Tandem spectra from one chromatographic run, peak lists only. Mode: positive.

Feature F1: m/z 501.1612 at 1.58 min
# m/z (Th),Relative
137.059,8.2
173.015,8.8
233.082,6.5
299.140,12.4
305.091,6.7
333.109,6.9
404.132,7.1
411.104,6.9
499.132,13.9
501.158,100.0

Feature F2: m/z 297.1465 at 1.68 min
# m/z (Th),Relative
89.059,31.6
90.065,10.2
133.091,10.5
177.110,14.7
183.132,9.4
235.139,8.9
273.105,11.3
279.167,9.1
283.177,100.0
295.148,15.0

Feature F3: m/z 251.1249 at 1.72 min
# m/z (Th),Relative
95.050,5.7
133.086,7.7
161.066,6.5
180.104,6.5
192.077,5.5
200.032,6.5
216.093,8.9
223.096,8.7
233.099,9.1
251.128,100.0

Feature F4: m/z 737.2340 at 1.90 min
# m/z (Th),Relative
185.082,27.0
186.085,25.6
340.089,24.5
351.100,23.7
498.153,100.0
498.652,70.0
499.145,30.8
501.159,56.4
502.178,16.3
517.124,40.3

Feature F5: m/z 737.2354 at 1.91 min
# m/z (Th),Relative
185.081,16.7
225.074,9.3
347.127,9.7
351.111,18.8
403.097,8.3
498.151,100.0
498.274,16.7
499.149,19.2
501.166,15.1
517.122,15.1

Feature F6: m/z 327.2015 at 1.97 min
# m/z (Th),Relative
89.061,100.0
133.085,85.2
177.110,39.0
239.150,7.3
259.066,7.8
277.081,8.3
302.118,6.7
307.144,7.0
325.161,16.6
327.203,90.6

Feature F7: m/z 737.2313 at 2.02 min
# m/z (Th),Relative
185.082,31.0
201.010,11.4
259.067,9.5
325.090,9.5
498.144,100.0
498.652,75.0
499.149,28.0
501.156,32.1
502.173,12.1
517.126,17.5

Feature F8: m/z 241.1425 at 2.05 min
# m/z (Th),Relative
161.128,10.6
176.067,9.1
181.058,8.8
182.085,14.7
205.122,8.2
207.094,9.7
217.051,9.4
222.079,9.4
223.127,10.3
241.143,100.0

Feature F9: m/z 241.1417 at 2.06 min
# m/z (Th),Relative
89.061,6.6
108.044,6.3
137.063,7.4
158.056,6.6
180.112,6.6
194.086,9.6
203.024,7.0
207.137,6.8
230.094,8.3
241.142,100.0

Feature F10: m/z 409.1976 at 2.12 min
# m/z (Th),Relative
175.077,3.6
209.083,4.7
219.057,3.6
223.096,8.6
243.058,4.0
317.164,5.1
347.169,5.0
391.197,16.0
407.186,19.1
409.201,100.0

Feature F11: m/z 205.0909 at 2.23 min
# m/z (Th),Relative
108.086,1.8
111.078,1.4
126.041,3.4
161.067,16.6
163.029,2.1
181.040,4.5
183.081,18.4
184.081,1.9
187.097,1.8
205.091,100.0

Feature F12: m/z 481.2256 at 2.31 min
# m/z (Th),Relative
97.027,5.4
239.120,10.6
267.159,5.5
283.148,10.3
305.103,6.4
423.220,13.5
478.231,5.6
479.209,5.5
479.246,8.9
481.224,100.0

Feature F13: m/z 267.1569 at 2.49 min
# m/z (Th),Relative
153.092,3.2
170.072,5.1
195.076,3.5
204.084,3.9
219.102,3.2
231.138,6.2
249.111,11.6
249.147,4.7
265.138,4.7
267.154,100.0

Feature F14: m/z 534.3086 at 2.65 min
# m/z (Th),Relative
103.041,33.9
147.066,30.5
177.108,35.6
181.047,25.1
303.109,20.5
481.263,74.5
517.284,96.6
518.287,34.3
532.225,20.5
534.310,100.0

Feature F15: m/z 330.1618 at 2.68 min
# m/z (Th),Relative
145.019,4.3
155.106,4.3
175.116,5.4
207.056,7.5
233.103,5.3
263.083,5.4
264.123,4.8
286.136,10.4
308.149,18.1
330.163,100.0

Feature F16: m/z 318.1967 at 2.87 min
# m/z (Th),Relative
80.054,38.5
89.061,73.5
102.067,45.8
133.087,100.0
146.093,22.6
155.100,35.1
164.107,14.8
167.035,18.2
177.113,60.3
181.055,13.2

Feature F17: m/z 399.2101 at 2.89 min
# m/z (Th),Relative
89.060,5.8
133.085,3.9
211.094,1.8
349.182,2.1
374.691,2.0
388.214,2.6
393.208,2.5
396.703,18.3
397.203,6.8
399.210,100.0

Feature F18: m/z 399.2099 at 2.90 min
# m/z (Th),Relative
89.060,5.4
211.094,10.8
261.133,1.5
315.087,1.9
349.180,2.0
388.212,2.2
396.199,2.3
396.703,17.8
397.204,8.4
399.209,100.0

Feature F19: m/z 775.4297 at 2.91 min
# m/z (Th),Relative
89.059,1.0
133.085,0.9
754.457,0.9
755.451,0.7
771.473,1.9
772.474,0.7
775.430,100.0

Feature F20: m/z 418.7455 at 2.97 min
# m/z (Th),Relative
89.061,91.1
133.086,100.0
145.065,17.5
167.069,21.0
173.058,25.6
177.112,34.5
190.062,17.1
205.085,52.9
217.087,26.6
410.227,39.8

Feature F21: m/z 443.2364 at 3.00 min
# m/z (Th),Relative
89.061,6.0
133.087,4.6
349.185,2.8
432.247,8.4
432.747,3.5
437.233,2.0
440.228,7.8
440.731,18.8
441.231,6.9
443.237,100.0

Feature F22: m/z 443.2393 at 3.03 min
# m/z (Th),Relative
89.060,15.1
101.061,2.8
133.087,21.0
177.112,8.4
221.140,2.8
432.244,6.5
440.224,5.9
440.730,14.2
441.229,4.6
443.237,100.0

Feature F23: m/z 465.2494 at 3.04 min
# m/z (Th),Relative
89.060,8.2
133.085,4.7
393.210,2.4
437.237,2.8
454.258,9.9
454.762,4.7
462.241,25.6
462.743,23.0
463.244,6.5
465.249,100.0

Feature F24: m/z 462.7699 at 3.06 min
# m/z (Th),Relative
89.060,61.5
133.085,54.1
177.113,24.4
349.185,13.4
393.209,19.1
405.209,16.4
440.230,24.1
449.239,16.7
454.258,100.0
454.761,39.1

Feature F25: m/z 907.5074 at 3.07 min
# m/z (Th),Relative
89.061,0.9
134.086,0.7
181.089,0.7
199.103,0.8
267.189,0.7
661.720,0.6
886.534,1.2
903.558,3.2
904.555,0.8
907.508,100.0

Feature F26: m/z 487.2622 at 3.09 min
# m/z (Th),Relative
89.060,7.2
133.086,6.0
393.210,2.4
437.234,3.2
476.273,12.1
476.773,3.9
484.254,29.9
484.754,20.0
485.257,7.4
487.263,100.0

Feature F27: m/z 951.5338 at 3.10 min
# m/z (Th),Relative
89.059,0.8
133.087,2.0
134.089,0.5
549.160,0.8
930.559,0.6
947.584,4.2
948.580,2.0
951.534,100.0

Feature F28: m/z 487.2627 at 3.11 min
# m/z (Th),Relative
89.061,5.2
133.086,5.2
177.112,2.4
476.272,11.5
476.774,4.9
481.261,2.3
484.254,24.7
484.757,19.1
485.258,7.2
487.263,100.0

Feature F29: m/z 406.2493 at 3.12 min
# m/z (Th),Relative
80.054,14.7
89.060,79.0
124.080,22.3
133.087,100.0
146.095,29.7
155.099,31.7
168.108,16.8
177.113,50.5
221.139,12.0
243.154,14.6

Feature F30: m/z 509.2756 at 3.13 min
# m/z (Th),Relative
89.060,7.7
133.085,5.1
181.050,30.2
343.103,6.3
498.285,11.6
498.786,7.5
506.266,29.2
506.769,23.4
507.273,9.4
509.276,100.0

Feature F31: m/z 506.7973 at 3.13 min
# m/z (Th),Relative
89.059,29.7
133.087,20.5
177.114,10.2
181.050,100.0
199.061,11.4
325.091,9.7
343.103,13.1
437.238,9.1
498.285,36.5
498.787,26.3

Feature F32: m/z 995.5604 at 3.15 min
# m/z (Th),Relative
89.060,2.0
133.085,1.7
177.113,0.9
221.140,0.6
974.592,0.6
975.605,0.7
991.607,3.7
992.606,1.4
993.611,0.5
995.561,100.0

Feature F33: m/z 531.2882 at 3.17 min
# m/z (Th),Relative
89.061,9.4
133.086,4.9
393.211,2.5
449.235,2.8
520.299,11.7
520.798,8.5
528.281,29.7
528.781,22.3
529.282,8.7
531.288,100.0

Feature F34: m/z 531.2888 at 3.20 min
# m/z (Th),Relative
89.060,7.1
133.087,6.3
177.112,3.6
481.261,3.0
520.299,13.6
520.800,8.3
528.280,28.5
528.782,16.3
529.285,6.3
531.289,100.0

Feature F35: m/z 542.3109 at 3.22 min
# m/z (Th),Relative
89.060,100.0
133.087,87.6
177.113,42.7
349.184,12.9
437.237,20.3
481.268,19.1
525.287,14.3
531.318,16.6
539.273,13.4
542.313,23.9

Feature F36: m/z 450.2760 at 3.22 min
# m/z (Th),Relative
89.060,95.8
102.068,19.0
124.080,12.4
133.085,100.0
134.089,12.2
155.098,28.9
177.112,49.2
199.125,29.7
221.139,30.7
243.155,10.8

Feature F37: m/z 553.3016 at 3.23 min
# m/z (Th),Relative
89.060,6.9
133.087,5.1
177.111,3.0
542.312,12.2
542.813,9.3
550.292,23.8
550.794,15.3
551.297,7.8
551.799,2.3
553.301,100.0

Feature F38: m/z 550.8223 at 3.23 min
# m/z (Th),Relative
89.060,53.0
133.085,62.7
177.112,28.7
291.161,13.7
437.237,19.5
481.262,15.9
531.321,13.6
542.309,100.0
542.811,71.5
543.314,16.1

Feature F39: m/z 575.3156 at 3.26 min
# m/z (Th),Relative
89.060,4.8
133.086,6.1
177.113,2.5
564.324,10.9
564.827,7.3
565.328,2.9
572.306,21.9
572.808,14.0
573.309,5.9
575.315,100.0

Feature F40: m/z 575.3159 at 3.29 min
# m/z (Th),Relative
89.060,9.2
133.086,11.8
177.112,5.1
221.137,3.8
564.326,14.2
564.824,8.7
572.306,20.4
572.810,11.7
573.314,5.4
575.315,100.0

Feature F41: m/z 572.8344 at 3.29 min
# m/z (Th),Relative
87.044,15.4
89.061,91.3
133.085,100.0
177.115,58.9
481.267,13.8
525.286,14.1
561.842,18.1
562.349,19.9
564.328,84.9
564.823,50.7

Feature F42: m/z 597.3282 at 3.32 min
# m/z (Th),Relative
89.060,7.4
133.085,8.0
481.259,4.2
586.338,11.1
586.835,7.2
587.338,2.8
594.319,20.8
594.825,12.8
595.319,7.7
597.327,100.0

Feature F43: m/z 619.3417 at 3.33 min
# m/z (Th),Relative
89.061,5.9
133.087,5.5
245.937,5.3
540.007,9.9
608.348,16.3
608.851,8.7
616.331,19.7
616.834,15.1
617.361,7.0
619.340,100.0

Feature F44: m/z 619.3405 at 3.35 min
# m/z (Th),Relative
89.059,7.2
133.085,7.6
477.987,6.5
540.008,14.9
608.347,12.7
608.852,6.5
616.329,15.6
616.838,16.9
617.351,6.4
619.340,100.0

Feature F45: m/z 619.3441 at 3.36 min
# m/z (Th),Relative
89.060,14.3
133.087,18.8
177.113,14.7
540.005,20.0
608.348,16.1
608.850,12.7
616.334,28.2
616.840,19.5
617.365,10.5
619.341,100.0

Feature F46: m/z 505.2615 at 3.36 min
# m/z (Th),Relative
89.061,2.4
133.084,1.3
177.089,1.0
177.112,1.1
202.113,1.4
459.252,1.8
460.264,1.1
503.186,1.4
503.246,6.3
505.262,100.0

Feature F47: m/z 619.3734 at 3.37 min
# m/z (Th),Relative
89.060,68.8
133.087,100.0
177.111,52.9
221.138,24.6
351.957,15.1
540.005,38.6
558.018,14.7
608.851,15.9
616.334,15.4
616.836,14.5

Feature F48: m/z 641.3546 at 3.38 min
# m/z (Th),Relative
89.060,6.5
133.085,6.5
481.267,3.3
630.364,17.5
630.869,7.0
638.301,4.3
638.345,17.0
638.853,19.3
639.375,9.3
641.354,100.0

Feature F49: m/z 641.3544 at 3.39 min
# m/z (Th),Relative
89.061,7.1
133.085,8.2
177.109,5.4
630.364,10.5
630.865,8.2
638.343,14.7
638.860,13.6
639.355,6.5
639.378,7.3
641.354,100.0

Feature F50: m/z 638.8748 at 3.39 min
# m/z (Th),Relative
87.044,21.5
89.061,60.7
133.087,100.0
177.112,39.3
181.049,19.4
630.360,58.6
630.866,54.4
637.261,20.2
637.307,43.5
637.334,47.6

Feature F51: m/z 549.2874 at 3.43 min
# m/z (Th),Relative
89.063,2.4
131.072,1.6
241.131,2.1
265.148,1.6
339.122,1.6
340.129,1.8
503.280,4.8
547.220,2.9
547.276,7.6
549.289,100.0

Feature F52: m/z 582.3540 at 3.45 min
# m/z (Th),Relative
89.061,80.1
133.085,100.0
155.100,32.8
177.112,86.3
184.072,21.0
199.126,18.0
221.140,34.7
579.261,21.0
579.319,25.7
580.824,21.3

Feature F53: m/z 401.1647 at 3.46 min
# m/z (Th),Relative
80.056,20.2
87.046,24.8
167.071,45.7
217.082,21.2
245.137,43.7
330.103,23.2
349.216,21.5
365.228,20.5
383.147,29.1
399.202,100.0

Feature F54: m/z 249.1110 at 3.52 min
# m/z (Th),Relative
119.086,10.4
174.073,8.0
191.031,10.4
201.104,8.6
202.106,8.6
215.126,9.8
227.078,9.8
230.115,13.5
232.133,7.7
249.112,100.0

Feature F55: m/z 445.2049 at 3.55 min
# m/z (Th),Relative
89.056,2.5
111.072,2.6
133.083,3.1
177.107,2.6
231.093,2.7
275.110,9.2
427.157,2.4
443.176,3.8
443.224,22.8
445.204,100.0

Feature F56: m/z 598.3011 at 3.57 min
# m/z (Th),Relative
133.083,12.9
177.112,6.6
184.074,100.0
185.074,5.0
215.126,5.1
481.269,4.5
595.309,15.5
595.337,14.5
596.329,7.6
598.297,52.2

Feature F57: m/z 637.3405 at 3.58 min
# m/z (Th),Relative
181.054,1.6
261.135,1.7
633.856,1.6
634.299,1.8
634.344,1.8
634.845,1.8
635.277,2.3
635.326,3.3
635.374,2.5
637.341,100.0

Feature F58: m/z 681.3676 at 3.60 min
# m/z (Th),Relative
133.083,3.6
305.150,3.1
349.173,1.9
351.215,2.1
367.213,3.6
368.208,2.7
635.342,2.1
679.235,8.6
679.381,4.9
681.365,100.0

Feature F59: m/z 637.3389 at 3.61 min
# m/z (Th),Relative
215.129,2.6
260.100,1.4
349.200,1.9
625.847,1.3
633.884,2.2
634.342,2.0
634.402,2.2
635.296,3.1
635.366,4.3
637.340,100.0

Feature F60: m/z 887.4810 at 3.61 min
# m/z (Th),Relative
89.058,2.5
133.084,2.4
201.115,5.3
351.219,2.6
497.249,3.2
883.388,3.4
883.518,4.7
884.531,4.1
885.457,3.9
887.484,100.0

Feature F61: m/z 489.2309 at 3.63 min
# m/z (Th),Relative
89.060,7.1
133.090,8.4
144.078,5.9
146.091,4.6
166.092,6.4
177.116,5.3
319.131,4.4
486.243,4.9
487.253,66.6
489.230,100.0

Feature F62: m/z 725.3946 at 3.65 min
# m/z (Th),Relative
133.087,1.4
215.126,1.2
227.126,1.3
373.185,1.5
537.291,3.8
722.441,2.0
723.307,1.4
723.366,1.5
723.463,1.1
725.393,100.0

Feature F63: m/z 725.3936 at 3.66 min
# m/z (Th),Relative
89.060,0.9
107.072,0.7
215.126,1.6
399.257,0.8
537.287,1.9
538.280,0.7
722.422,0.9
722.917,0.7
723.385,1.4
725.394,100.0

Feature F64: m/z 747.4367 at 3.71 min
# m/z (Th),Relative
89.060,18.6
101.059,19.2
133.088,40.3
177.115,18.3
215.129,97.1
216.131,45.6
303.179,23.9
347.206,18.1
729.421,19.9
747.431,100.0

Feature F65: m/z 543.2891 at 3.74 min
# m/z (Th),Relative
89.060,17.4
133.085,15.4
177.109,13.6
201.112,12.8
245.139,11.5
523.301,8.9
540.279,34.0
540.781,17.1
541.282,12.3
543.289,100.0

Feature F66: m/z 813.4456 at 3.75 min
# m/z (Th),Relative
89.060,0.9
133.092,0.5
177.113,0.8
215.128,1.3
625.338,1.1
809.430,0.8
809.495,1.8
810.493,2.1
811.443,0.8
813.445,100.0

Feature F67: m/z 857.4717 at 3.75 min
# m/z (Th),Relative
133.084,2.2
465.240,1.0
542.801,1.0
669.363,1.4
769.420,0.9
853.525,2.6
854.482,1.0
854.518,1.6
855.453,2.3
857.474,100.0

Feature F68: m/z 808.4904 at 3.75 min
# m/z (Th),Relative
89.060,12.9
133.087,14.2
215.131,44.5
216.135,14.0
259.155,14.9
347.211,9.2
401.162,9.2
791.458,26.1
805.374,9.1
808.494,100.0

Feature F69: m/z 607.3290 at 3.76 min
# m/z (Th),Relative
133.082,2.5
135.088,2.3
135.125,2.3
184.073,3.2
215.125,3.0
378.200,2.4
605.262,3.5
605.316,2.6
605.349,2.9
607.330,100.0

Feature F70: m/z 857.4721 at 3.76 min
# m/z (Th),Relative
177.110,0.7
215.131,1.1
216.132,0.7
669.367,1.0
818.475,0.6
853.519,3.8
854.527,2.9
855.462,1.4
855.506,1.1
857.471,100.0

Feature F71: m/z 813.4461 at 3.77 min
# m/z (Th),Relative
215.129,1.4
216.133,1.2
303.189,0.9
413.216,1.2
625.353,1.4
792.472,1.2
809.490,1.5
810.486,1.1
811.459,1.5
813.444,100.0

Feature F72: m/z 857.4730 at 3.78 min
# m/z (Th),Relative
133.086,0.5
215.126,1.7
395.225,0.5
836.517,0.9
853.523,2.8
854.437,0.6
854.528,1.7
855.462,0.6
857.471,100.0

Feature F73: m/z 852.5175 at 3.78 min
# m/z (Th),Relative
89.059,20.3
133.085,35.3
177.113,9.7
215.128,77.7
259.158,16.6
303.177,12.5
669.368,9.0
835.498,33.9
836.497,15.1
852.518,100.0

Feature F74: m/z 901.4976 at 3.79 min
# m/z (Th),Relative
215.130,1.5
216.133,1.2
713.397,1.0
880.517,0.8
881.524,0.7
896.537,0.7
897.544,4.7
898.536,1.9
899.490,1.3
901.499,100.0

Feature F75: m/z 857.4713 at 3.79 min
# m/z (Th),Relative
215.128,2.1
229.082,0.7
435.270,0.6
669.365,1.0
853.459,0.8
853.516,1.6
854.448,0.8
854.527,0.8
855.476,0.8
857.473,100.0

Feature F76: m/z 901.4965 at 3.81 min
# m/z (Th),Relative
133.085,0.8
215.128,1.8
216.135,0.7
713.393,1.4
714.396,0.6
897.453,0.6
897.547,4.2
898.544,2.5
899.521,0.7
901.498,100.0

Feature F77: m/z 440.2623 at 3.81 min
# m/z (Th),Relative
89.061,35.7
121.077,19.3
125.094,19.3
133.085,51.0
177.111,39.9
215.126,100.0
216.132,18.6
431.255,21.0
437.286,33.9
438.290,43.9

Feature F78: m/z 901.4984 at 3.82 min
# m/z (Th),Relative
215.128,0.9
216.134,1.2
713.389,0.7
880.521,0.7
897.471,0.7
897.545,3.6
898.536,1.8
899.461,0.9
899.523,0.8
901.500,100.0

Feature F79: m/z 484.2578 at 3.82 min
# m/z (Th),Relative
133.084,6.1
177.114,6.9
215.127,12.9
464.264,22.9
464.767,11.4
465.261,5.5
481.251,23.1
481.751,21.0
482.255,14.1
484.257,100.0

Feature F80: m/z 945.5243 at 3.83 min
# m/z (Th),Relative
89.060,0.8
133.085,1.3
215.130,1.2
216.131,1.4
303.179,1.0
757.420,0.9
924.546,1.0
941.577,3.3
942.575,2.5
945.524,100.0

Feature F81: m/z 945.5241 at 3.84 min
# m/z (Th),Relative
89.058,0.9
133.085,1.5
177.108,0.8
215.128,1.4
757.421,1.4
758.427,0.9
941.565,3.8
942.571,1.8
943.558,0.9
945.525,100.0

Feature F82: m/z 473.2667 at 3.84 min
# m/z (Th),Relative
89.059,33.0
133.086,27.0
177.111,20.8
189.107,14.3
215.128,100.0
216.132,14.3
420.232,19.0
464.263,92.0
464.763,46.8
471.222,18.8

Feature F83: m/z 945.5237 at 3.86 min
# m/z (Th),Relative
215.129,4.8
221.147,0.9
361.129,1.0
924.533,1.2
941.516,1.2
941.570,5.2
942.507,1.0
942.577,1.4
943.539,1.3
945.523,100.0

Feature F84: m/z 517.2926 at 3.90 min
# m/z (Th),Relative
89.060,20.4
125.097,21.8
133.085,17.3
189.114,21.7
215.128,100.0
216.133,12.6
505.814,10.7
508.288,77.1
508.787,41.8
509.289,13.2

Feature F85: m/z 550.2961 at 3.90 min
# m/z (Th),Relative
89.061,4.7
133.088,3.3
207.053,3.1
215.128,17.7
530.299,10.1
530.799,8.4
547.286,20.9
547.789,12.3
548.293,10.5
550.297,100.0

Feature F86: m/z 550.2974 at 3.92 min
# m/z (Th),Relative
89.060,6.9
133.085,8.2
177.112,5.2
215.127,21.9
530.303,13.0
530.803,8.8
547.288,21.3
547.789,11.8
548.312,8.5
550.296,100.0

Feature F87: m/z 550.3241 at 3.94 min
# m/z (Th),Relative
89.061,30.7
133.086,38.4
177.111,14.3
215.128,100.0
303.180,14.0
530.297,19.2
530.801,14.2
547.292,50.6
547.792,18.4
548.291,15.1

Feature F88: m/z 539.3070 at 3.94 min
# m/z (Th),Relative
89.061,51.0
133.086,30.7
199.134,36.7
215.127,100.0
437.243,22.4
530.300,49.7
530.804,51.0
536.284,18.0
536.329,24.0
537.336,63.5

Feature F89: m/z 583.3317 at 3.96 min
# m/z (Th),Relative
89.060,45.8
133.088,23.8
215.129,100.0
303.182,25.6
574.324,38.1
574.826,49.9
580.295,47.7
581.297,29.9
581.328,24.4
581.366,30.0

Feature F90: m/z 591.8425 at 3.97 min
# m/z (Th),Relative
89.059,25.5
133.088,24.2
177.116,10.9
215.129,100.0
216.130,19.9
259.152,11.4
303.178,15.1
574.325,32.2
574.832,24.8
575.326,11.4

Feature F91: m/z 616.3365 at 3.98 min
# m/z (Th),Relative
133.084,4.2
215.128,12.9
596.338,10.1
596.844,6.9
605.335,4.3
613.328,19.0
613.829,10.5
613.858,11.1
614.347,8.1
616.335,100.0

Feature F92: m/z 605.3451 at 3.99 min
# m/z (Th),Relative
89.062,27.8
133.086,30.4
215.127,100.0
259.155,23.6
303.180,16.9
596.338,38.5
596.837,35.4
601.815,16.2
602.308,40.2
603.315,23.7

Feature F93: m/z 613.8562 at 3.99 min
# m/z (Th),Relative
89.059,28.2
133.088,33.5
177.113,31.2
215.129,100.0
303.182,18.5
596.336,35.9
596.835,28.4
597.340,15.7
605.346,36.0
605.847,17.4

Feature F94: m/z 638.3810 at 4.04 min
# m/z (Th),Relative
89.059,26.8
133.087,53.7
177.111,22.6
215.127,100.0
221.139,20.8
259.154,55.8
629.381,21.3
635.361,90.5
636.346,37.9
636.375,58.7

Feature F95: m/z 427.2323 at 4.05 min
# m/z (Th),Relative
89.061,4.0
143.109,5.7
147.121,4.6
202.124,4.2
223.133,4.2
409.118,4.0
424.252,3.8
425.219,24.4
425.248,20.1
427.231,100.0

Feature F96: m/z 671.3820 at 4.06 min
# m/z (Th),Relative
89.061,33.3
215.129,100.0
662.379,18.9
662.884,22.8
668.344,32.1
668.838,21.8
668.871,19.2
669.304,28.3
669.414,18.2
671.376,28.3

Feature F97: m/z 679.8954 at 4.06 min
# m/z (Th),Relative
89.061,36.5
133.086,32.8
215.129,100.0
216.128,21.7
347.201,20.5
353.226,24.2
677.350,21.5
677.381,26.2
678.364,23.0
679.895,52.1

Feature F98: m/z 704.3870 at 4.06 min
# m/z (Th),Relative
89.061,19.5
215.128,12.7
239.167,5.9
257.149,6.3
525.291,6.1
694.410,6.1
701.385,22.9
701.899,9.0
702.413,12.7
704.388,100.0

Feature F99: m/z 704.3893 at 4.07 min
# m/z (Th),Relative
89.057,5.6
215.129,19.8
684.377,5.7
684.884,7.5
693.906,7.3
695.422,5.5
701.382,19.8
701.906,26.1
702.407,23.6
704.388,100.0

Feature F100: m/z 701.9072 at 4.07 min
# m/z (Th),Relative
89.061,25.6
125.099,30.0
183.108,23.2
215.128,100.0
280.151,22.4
523.312,21.6
693.345,21.6
699.401,32.0
699.431,34.4
701.898,52.8

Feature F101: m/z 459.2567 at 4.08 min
# m/z (Th),Relative
189.112,9.1
191.098,8.9
209.119,9.7
231.121,10.4
259.155,13.7
307.193,8.1
442.779,7.9
443.269,8.4
457.243,13.0
459.257,100.0

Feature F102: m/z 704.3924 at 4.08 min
# m/z (Th),Relative
125.094,11.5
133.085,20.9
177.109,8.5
215.129,37.8
216.133,10.1
695.414,14.6
701.383,18.1
701.902,35.9
702.396,23.1
704.394,100.0

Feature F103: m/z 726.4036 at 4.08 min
# m/z (Th),Relative
89.060,9.5
215.129,21.9
685.381,7.5
701.399,8.1
706.407,7.5
706.908,10.0
723.397,40.3
723.902,11.3
724.414,32.0
726.399,100.0

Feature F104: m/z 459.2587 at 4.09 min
# m/z (Th),Relative
195.136,7.4
225.151,8.2
245.114,8.0
285.023,8.8
364.698,7.1
456.226,8.6
457.182,8.8
457.220,10.6
457.285,11.4
459.255,100.0

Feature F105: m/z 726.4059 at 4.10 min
# m/z (Th),Relative
89.060,12.8
133.087,21.1
177.110,11.5
215.126,23.0
706.403,10.8
723.400,31.7
723.920,37.8
724.405,31.6
724.898,14.0
726.406,100.0

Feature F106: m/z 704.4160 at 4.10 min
# m/z (Th),Relative
215.134,91.8
321.180,57.0
391.249,59.3
393.184,58.2
682.361,59.3
701.397,88.4
701.901,100.0
702.373,76.8
702.418,74.4
702.868,79.1

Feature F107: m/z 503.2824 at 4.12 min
# m/z (Th),Relative
121.101,6.4
125.098,5.5
133.097,5.4
187.108,5.8
215.130,5.1
265.156,7.2
301.109,5.1
483.303,5.8
501.295,12.5
503.283,100.0

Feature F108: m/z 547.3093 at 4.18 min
# m/z (Th),Relative
89.059,16.3
133.088,25.5
141.086,13.9
215.130,25.2
251.127,14.4
451.270,13.2
544.273,16.1
545.277,42.1
545.334,17.3
547.309,100.0

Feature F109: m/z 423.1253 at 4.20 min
# m/z (Th),Relative
139.113,32.2
156.009,31.5
181.084,30.1
229.164,27.4
285.023,60.3
286.023,27.4
287.024,49.3
421.254,37.0
421.295,30.1
423.125,100.0

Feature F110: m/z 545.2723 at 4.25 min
# m/z (Th),Relative
133.083,4.7
163.109,4.1
183.104,5.3
187.116,3.8
227.057,4.2
525.293,8.4
542.292,15.9
542.799,4.6
543.310,33.3
545.270,100.0

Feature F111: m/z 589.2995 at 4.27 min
# m/z (Th),Relative
121.101,2.8
133.088,3.3
275.106,2.4
287.164,2.4
551.322,3.8
569.331,2.8
586.328,13.4
586.838,4.3
587.344,30.0
589.298,100.0

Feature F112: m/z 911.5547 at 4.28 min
# m/z (Th),Relative
249.221,2.2
303.101,2.6
328.161,2.8
336.036,2.2
524.260,2.4
754.415,2.6
907.605,2.6
908.595,2.6
909.516,6.2
911.554,100.0

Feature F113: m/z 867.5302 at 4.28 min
# m/z (Th),Relative
133.089,3.9
141.089,3.6
222.110,3.4
413.293,3.6
532.240,3.5
798.895,3.6
863.615,3.9
865.438,7.0
865.481,9.5
867.526,100.0

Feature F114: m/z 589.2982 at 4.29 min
# m/z (Th),Relative
89.061,3.7
225.154,3.3
232.131,3.2
243.120,3.6
275.106,3.6
551.327,5.5
569.326,6.6
586.329,12.0
587.338,24.2
589.298,100.0

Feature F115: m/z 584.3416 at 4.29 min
# m/z (Th),Relative
89.059,28.5
133.088,100.0
137.061,31.5
215.129,26.4
567.320,86.1
569.327,22.7
581.299,23.9
581.364,40.9
582.322,37.3
584.344,97.6

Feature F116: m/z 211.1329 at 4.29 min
# m/z (Th),Relative
91.056,13.1
111.042,10.8
135.079,11.1
142.059,11.5
193.123,27.3
193.159,22.2
194.121,17.5
194.158,12.5
196.134,13.5
211.134,100.0

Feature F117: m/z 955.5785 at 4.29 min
# m/z (Th),Relative
339.262,2.4
547.203,1.9
625.336,4.9
629.322,2.1
951.634,2.7
952.348,1.9
953.099,2.1
953.454,2.0
953.549,4.2
955.581,100.0

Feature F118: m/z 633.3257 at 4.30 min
# m/z (Th),Relative
87.043,2.5
133.086,7.1
199.090,2.0
277.100,2.2
379.203,2.0
613.330,3.2
630.322,3.4
630.375,3.4
631.365,26.2
633.325,100.0
